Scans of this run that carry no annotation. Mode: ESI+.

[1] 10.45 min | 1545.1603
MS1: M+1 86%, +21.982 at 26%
125.000 / 0.03
184.074 / 1.00
215.060 / 0.04
215.085 / 0.04
834.600 / 0.07

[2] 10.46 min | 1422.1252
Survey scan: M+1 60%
225.222 / 0.03
272.296 / 0.03
569.547 / 0.03
570.548 / 1.00
571.549 / 0.03

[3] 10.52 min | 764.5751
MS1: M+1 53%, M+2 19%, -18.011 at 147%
60.081 / 0.05
100.113 / 0.03
102.128 / 1.00
184.074 / 0.02
215.871 / 0.05
215.894 / 0.04

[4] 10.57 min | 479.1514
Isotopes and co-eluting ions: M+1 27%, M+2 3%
97.011 / 1.00
479.152 / 0.08

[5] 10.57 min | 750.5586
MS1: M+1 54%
60.924 / 0.03
60.927 / 0.02
86.097 / 0.03
88.076 / 0.03
88.113 / 1.00
184.074 / 0.47

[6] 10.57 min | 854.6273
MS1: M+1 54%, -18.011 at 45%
86.097 / 0.06
125.000 / 0.02
184.074 / 1.00

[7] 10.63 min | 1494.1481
125.000 / 0.03
184.074 / 1.00
734.571 / 0.04
760.585 / 0.04

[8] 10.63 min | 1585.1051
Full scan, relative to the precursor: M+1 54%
109.102 / 0.06
117.070 / 0.05
119.086 / 0.04
123.117 / 0.03
129.069 / 0.03
131.086 / 0.07
143.086 / 0.03
145.101 / 0.04
184.074 / 0.08
267.270 / 0.02
341.305 / 0.06
385.276 / 0.02
651.536 / 1.00
652.539 / 0.86
710.337 / 0.03

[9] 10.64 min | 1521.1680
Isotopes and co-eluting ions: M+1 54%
125.000 / 0.03
184.074 / 1.00
185.077 / 0.06
760.586 / 0.04
761.589 / 0.04

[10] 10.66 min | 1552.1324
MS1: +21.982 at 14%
125.000 / 0.03
184.074 / 1.00
760.586 / 0.08

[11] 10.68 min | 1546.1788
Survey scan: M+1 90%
125.000 / 0.03
184.074 / 1.00
185.078 / 0.02
760.589 / 0.04
786.601 / 0.04

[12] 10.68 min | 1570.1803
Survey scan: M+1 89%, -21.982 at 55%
125.000 / 0.03
184.074 / 1.00
760.585 / 0.04
810.603 / 0.03

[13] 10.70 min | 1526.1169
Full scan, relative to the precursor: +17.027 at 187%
125.000 / 0.03
131.009 / 0.03
184.074 / 1.00
185.077 / 0.04
186.078 / 0.03
198.089 / 0.08
425.264 / 0.03
451.279 / 0.07
478.330 / 0.03
504.346 / 0.02
510.353 / 0.03
551.503 / 0.02
577.520 / 0.39
583.528 / 0.21
707.520 / 0.12
734.569 / 0.05
766.594 / 0.42

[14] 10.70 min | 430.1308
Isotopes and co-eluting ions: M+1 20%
97.011 / 1.00
430.131 / 0.05

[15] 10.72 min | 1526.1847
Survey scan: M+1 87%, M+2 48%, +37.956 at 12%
109.101 / 0.03
125.000 / 0.02
131.008 / 0.04
135.117 / 0.02
184.074 / 0.60
185.077 / 0.03
198.089 / 0.14
239.238 / 0.03
265.254 / 0.03
425.267 / 0.05
451.282 / 0.12
478.330 / 0.07
484.338 / 0.03
504.346 / 0.05
510.353 / 0.08
551.504 / 0.02
577.520 / 0.77
578.523 / 0.05
583.528 / 0.43
707.520 / 0.27
709.683 / 0.02
734.572 / 0.04
740.579 / 0.02
765.590 / 0.04
766.594 / 1.00
767.596 / 0.05
774.602 / 0.04
1526.162 / 0.04

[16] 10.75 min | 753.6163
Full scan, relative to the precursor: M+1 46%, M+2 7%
86.097 / 0.07
125.000 / 0.02
184.074 / 1.00
570.524 / 0.05
694.514 / 0.03

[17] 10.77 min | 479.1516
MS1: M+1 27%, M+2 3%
97.011 / 1.00
479.153 / 0.08

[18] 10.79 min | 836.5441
86.097 / 0.08
95.086 / 0.02
125.000 / 0.03
184.074 / 1.00
185.077 / 0.06
186.078 / 0.02
215.043 / 0.07
651.537 / 0.08

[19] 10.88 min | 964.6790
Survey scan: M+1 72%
86.097 / 0.08
100.112 / 0.02
125.000 / 0.04
184.074 / 1.00
364.357 / 0.02
381.384 / 0.07
645.630 / 0.06
646.634 / 0.03

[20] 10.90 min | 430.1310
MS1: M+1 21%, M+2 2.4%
97.011 / 1.00
430.132 / 0.06

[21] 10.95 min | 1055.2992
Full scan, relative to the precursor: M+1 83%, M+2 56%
73.047 / 0.67
91.058 / 0.35
149.045 / 0.37
167.056 / 0.45
168.057 / 0.06
221.085 / 0.31
222.086 / 0.08
225.043 / 0.51
226.044 / 0.13
239.095 / 0.77
240.095 / 0.22
269.981 / 0.04
281.051 / 0.16
282.054 / 0.08
283.032 / 0.04
285.010 / 0.34
286.010 / 0.13
295.105 / 0.07
299.062 / 1.00
300.063 / 0.40
341.019 / 0.11
342.020 / 0.06
344.977 / 0.15
345.977 / 0.07
355.070 / 0.82
355.120 / 0.05
356.072 / 0.40
359.029 / 0.57
360.029 / 0.29
400.988 / 0.06
415.039 / 0.14
416.037 / 0.11
418.998 / 0.08
419.996 / 0.05
429.092 / 0.12
703.184 / 0.07

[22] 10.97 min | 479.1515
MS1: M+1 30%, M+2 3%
97.011 / 1.00
479.152 / 0.07

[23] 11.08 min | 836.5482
86.097 / 0.07
125.000 / 0.03
184.074 / 1.00
651.534 / 0.03

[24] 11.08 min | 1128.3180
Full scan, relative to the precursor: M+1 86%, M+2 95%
91.058 / 0.26
149.045 / 0.30
167.056 / 0.46
221.085 / 0.28
225.043 / 0.54
227.023 / 0.06
239.095 / 0.75
267.000 / 0.03
268.979 / 0.03
281.052 / 0.13
285.010 / 0.34
295.103 / 0.04
299.062 / 1.00
301.682 / 0.09
313.115 / 0.03
324.988 / 0.04
326.965 / 0.03
341.020 / 0.10
342.996 / 0.03
344.977 / 0.15
355.070 / 0.88
359.029 / 0.82
373.081 / 0.04
400.986 / 0.04
415.037 / 0.22
418.996 / 0.14
429.089 / 0.26
460.948 / 0.03
475.001 / 0.03
489.058 / 0.03
704.301 / 0.04
704.434 / 0.04
1016.778 / 0.02

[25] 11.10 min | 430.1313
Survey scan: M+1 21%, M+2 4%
97.011 / 1.00
430.132 / 0.06

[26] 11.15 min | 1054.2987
73.048 / 0.55
89.061 / 0.03
91.058 / 0.25
95.086 / 0.02
149.045 / 0.27
167.056 / 0.40
221.084 / 0.29
225.043 / 0.45
227.023 / 0.06
239.095 / 0.65
267.000 / 0.04
268.980 / 0.04
274.937 / 0.03
281.051 / 0.18
285.010 / 0.37
288.912 / 0.02
295.103 / 0.06
299.062 / 1.00
324.987 / 0.04
341.018 / 0.09
342.996 / 0.04
344.977 / 0.18
355.070 / 0.83
359.029 / 0.66
373.083 / 0.04
400.985 / 0.07
415.037 / 0.18
418.994 / 0.06
429.089 / 0.15
672.283 / 0.03

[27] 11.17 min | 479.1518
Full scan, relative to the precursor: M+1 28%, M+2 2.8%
97.011 / 1.00
479.152 / 0.07

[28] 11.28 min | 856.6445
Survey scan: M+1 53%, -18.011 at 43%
86.097 / 0.06
125.000 / 0.03
184.074 / 1.00

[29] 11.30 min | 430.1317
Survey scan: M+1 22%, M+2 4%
97.011 / 1.00
430.131 / 0.07

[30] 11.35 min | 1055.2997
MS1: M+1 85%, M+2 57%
73.048 / 0.52
91.058 / 0.42
149.045 / 0.31
150.045 / 0.04
167.056 / 0.49
168.056 / 0.05
221.085 / 0.28
222.087 / 0.06
225.043 / 0.48
226.043 / 0.10
227.022 / 0.05
239.095 / 0.73
240.096 / 0.19
268.979 / 0.04
281.052 / 0.13
284.977 / 0.04
285.010 / 0.37
286.010 / 0.11
299.062 / 1.00
300.063 / 0.37
301.684 / 0.06
324.987 / 0.04
341.018 / 0.06
344.977 / 0.13
345.977 / 0.07
355.070 / 0.75
356.071 / 0.35
359.029 / 0.58
360.030 / 0.29
415.038 / 0.16
416.036 / 0.12
418.996 / 0.10
419.995 / 0.05
429.089 / 0.12
430.088 / 0.06
703.107 / 0.05

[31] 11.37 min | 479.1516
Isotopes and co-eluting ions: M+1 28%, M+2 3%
97.011 / 1.00
479.152 / 0.08

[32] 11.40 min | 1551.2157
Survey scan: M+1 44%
125.000 / 0.03
184.074 / 1.00
185.077 / 0.06
762.604 / 0.02
763.602 / 0.02
788.619 / 0.02
789.620 / 0.03

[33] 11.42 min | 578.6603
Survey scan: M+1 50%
57.071 / 0.01
69.071 / 0.01
71.086 / 0.01
81.071 / 0.01
83.086 / 0.01
85.102 / 0.01
95.086 / 0.01
109.102 / 0.01
215.134 / 0.02
578.661 / 1.00

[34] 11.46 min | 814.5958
86.097 / 0.06
125.000 / 0.02
184.074 / 1.00
333.280 / 0.06
389.305 / 0.05
673.577 / 0.04

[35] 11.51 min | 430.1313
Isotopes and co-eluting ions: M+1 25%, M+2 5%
97.011 / 1.00
430.131 / 0.06

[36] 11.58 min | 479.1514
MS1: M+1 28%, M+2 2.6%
97.011 / 1.00
215.080 / 0.02
479.152 / 0.07

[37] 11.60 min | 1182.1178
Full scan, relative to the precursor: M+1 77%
296.315 / 0.04
299.259 / 0.09
305.267 / 0.05
346.334 / 0.10
352.341 / 0.06
593.565 / 0.06
594.567 / 1.00
595.568 / 0.03

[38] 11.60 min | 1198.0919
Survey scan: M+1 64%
346.336 / 0.02
609.531 / 0.03
610.541 / 1.00
611.542 / 0.04
703.982 / 0.03

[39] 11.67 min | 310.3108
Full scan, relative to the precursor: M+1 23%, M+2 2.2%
216.825 / 0.01
310.310 / 1.00

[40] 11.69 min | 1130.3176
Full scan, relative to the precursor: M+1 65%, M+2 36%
91.058 / 0.45
149.046 / 0.35
167.056 / 0.63
168.056 / 0.08
221.085 / 0.31
222.086 / 0.08
225.043 / 0.67
226.043 / 0.14
227.041 / 0.09
239.095 / 0.95
240.096 / 0.24
241.093 / 0.13
281.051 / 0.15
285.009 / 0.36
286.010 / 0.13
287.007 / 0.08
295.103 / 0.06
299.062 / 1.00
300.063 / 0.32
301.060 / 0.23
310.309 / 0.07
344.977 / 0.17
355.070 / 0.71
356.071 / 0.30
357.070 / 0.25
359.029 / 0.79
360.030 / 0.35
361.026 / 0.33
400.985 / 0.06
415.038 / 0.16
416.035 / 0.07
417.034 / 0.08
418.996 / 0.12
429.087 / 0.21
430.089 / 0.12
431.088 / 0.07

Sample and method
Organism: Danio rerio
Mass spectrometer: Thermo Q Exactive HF-X Orbitrap
Preparation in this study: Whole zebrafish (4 weeks) homogenized in MTBE/methanol/water; upper phase dried, reconstituted in IPA. Reversed-phase C18 UPLC, Q Exactive, positive/negative switching, data-dependent MS/MS; LipidSearch.
Run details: time: 4 weeks; method: reversed phase C18, positive/negative switching, lipidomics; genotype: tango2 mutant; material: muscle; chromatography: Reversed phase; ACQUITY UPLC BEH C18 (100 x 2.1mm,1.7um)
Dataset: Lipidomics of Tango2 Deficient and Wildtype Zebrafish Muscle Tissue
